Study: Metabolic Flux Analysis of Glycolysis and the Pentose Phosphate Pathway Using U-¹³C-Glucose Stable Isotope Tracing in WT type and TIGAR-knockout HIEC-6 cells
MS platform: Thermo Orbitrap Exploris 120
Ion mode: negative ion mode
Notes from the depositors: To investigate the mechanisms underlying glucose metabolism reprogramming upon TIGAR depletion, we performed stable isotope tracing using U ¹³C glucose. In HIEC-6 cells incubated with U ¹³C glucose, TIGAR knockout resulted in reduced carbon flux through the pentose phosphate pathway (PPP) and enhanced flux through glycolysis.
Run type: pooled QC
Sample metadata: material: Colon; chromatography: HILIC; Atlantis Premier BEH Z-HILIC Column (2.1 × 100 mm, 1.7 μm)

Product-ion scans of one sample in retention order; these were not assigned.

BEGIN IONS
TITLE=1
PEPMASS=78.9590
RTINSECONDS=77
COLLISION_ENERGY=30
55.3086 34
78.9590 100
END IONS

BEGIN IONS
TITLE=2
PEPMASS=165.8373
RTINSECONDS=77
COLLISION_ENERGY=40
59.9409 2
77.0203 3
79.9573 7
108.0455 6
138.0560 7
165.8373 100
END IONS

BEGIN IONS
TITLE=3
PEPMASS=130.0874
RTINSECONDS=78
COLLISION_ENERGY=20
61.9423 4
130.0872 100
END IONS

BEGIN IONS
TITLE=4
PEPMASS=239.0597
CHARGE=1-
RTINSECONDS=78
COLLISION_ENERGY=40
59.0139 13
61.9885 5
74.9907 8
91.0222 11
93.0018 3
116.9286 21
142.9254 5
149.0103 4
176.8958 3
194.9058 14
201.0720 13
202.0788 42
203.0870 36
223.0004 3
223.0287 100
223.0569 2
END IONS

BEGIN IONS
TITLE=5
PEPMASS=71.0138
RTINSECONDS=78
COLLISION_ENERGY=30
57.3850 30
71.0142 100
END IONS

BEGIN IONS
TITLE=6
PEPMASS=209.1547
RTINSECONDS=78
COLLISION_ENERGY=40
99.9260 6
114.9008 3
134.8950 4
140.8196 3
183.1761 4
201.0717 26
202.0788 100
203.0868 100
209.1549 50
END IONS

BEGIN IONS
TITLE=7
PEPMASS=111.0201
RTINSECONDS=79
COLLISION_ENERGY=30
68.0256 24
111.0202 100
END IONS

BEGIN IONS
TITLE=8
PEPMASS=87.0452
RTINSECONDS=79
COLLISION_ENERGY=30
87.0091 15
87.0452 100
END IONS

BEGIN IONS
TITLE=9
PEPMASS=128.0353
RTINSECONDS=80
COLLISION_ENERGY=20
57.9757 15
86.0070 7
101.0067 22
128.0353 100
END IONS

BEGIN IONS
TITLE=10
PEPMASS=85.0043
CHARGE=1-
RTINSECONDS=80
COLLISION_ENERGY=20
57.6529 100
59.1249 100
END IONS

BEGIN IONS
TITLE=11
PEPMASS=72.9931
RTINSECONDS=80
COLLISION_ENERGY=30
72.9930 1
73.0295 100
END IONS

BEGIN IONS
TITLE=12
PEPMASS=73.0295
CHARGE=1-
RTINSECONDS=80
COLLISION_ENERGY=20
52.8485 100
END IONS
